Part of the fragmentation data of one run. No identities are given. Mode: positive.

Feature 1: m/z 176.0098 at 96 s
77.9885  11%
86.0025  9%
86.9887  15%
95.0088  100%
97.0043  12%
104.0142  48%
116.0051  7%
116.9947  7%
118.9920  7%
146.0078  8%

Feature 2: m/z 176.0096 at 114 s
86.0045  32%
95.0094  100%
95.0801  10%
95.9986  10%
104.0144  39%
116.0052  50%
125.0127  15%
137.0051  8%
146.0079  10%
146.0613  15%

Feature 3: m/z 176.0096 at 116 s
86.0024  24%
86.9944  74%
91.0572  32%
95.0110  54%
104.0077  18%
104.8921  14%
109.9864  14%
116.0050  100%
117.0542  13%
125.0122  11%

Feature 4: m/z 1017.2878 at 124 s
257.0459  55%
287.0548  100%
288.0558  16%
311.0569  44%
335.0537  14%
341.0653  16%
353.0685  18%
371.0791  19%
389.0860  24%
407.0978  60%

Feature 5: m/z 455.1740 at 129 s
79.0206  44%
137.0604  100%
174.0683  22%
187.0765  83%
189.0920  43%
217.0892  27%
279.1103  25%
311.1246  27%
323.1295  38%
341.1381  66%

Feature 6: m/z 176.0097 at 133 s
85.9720  9%
86.0051  48%
95.0095  100%
99.0069  7%
104.0146  42%
107.0003  8%
116.0058  27%
116.9916  7%
125.0101  7%
146.0080  14%

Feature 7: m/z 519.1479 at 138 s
112.0394  2%
175.0757  2%
187.0061  2%
205.8461  2%
233.0197  3%
357.0987  19%
358.0948  6%
455.0309  2%
501.1374  2%
519.1511  100%

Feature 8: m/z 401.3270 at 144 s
93.0704  56%
95.0861  48%
107.0856  87%
121.1041  100%
133.1056  45%
135.1152  60%
147.1201  47%
149.1348  49%
161.1336  58%
189.1609  45%

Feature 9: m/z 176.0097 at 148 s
76.9994  12%
85.9986  9%
95.0091  100%
95.9618  6%
104.0151  53%
115.9649  7%
116.0077  34%
116.9999  7%
125.0106  44%
146.0056  19%

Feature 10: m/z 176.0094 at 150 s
86.0033  46%
95.0095  100%
95.9971  12%
96.0115  9%
97.0077  14%
104.0145  60%
109.0248  9%
116.0055  46%
125.0101  10%
146.0152  10%

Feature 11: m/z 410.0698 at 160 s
119.0499  55%
147.0449  100%
153.0197  64%
196.0401  16%
231.0558  13%
233.0571  14%
257.0282  27%
263.3243  41%
273.0468  32%
281.0161  16%

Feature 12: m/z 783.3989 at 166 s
113.0961  66%
141.0915  21%
149.0961  16%
167.1077  40%
483.3170  21%
610.3502  16%
627.3552  66%
628.3533  32%
645.3642  100%
646.3680  29%

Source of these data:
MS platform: Maxis II HD Bruker q-TOF
Material: 3-chloro-2-hydroxy-6-(4-hydroxy-2-methoxy-6-methoxycarbonylphenoxy)-4-methylbenzoic acid
Run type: standard
Dataset: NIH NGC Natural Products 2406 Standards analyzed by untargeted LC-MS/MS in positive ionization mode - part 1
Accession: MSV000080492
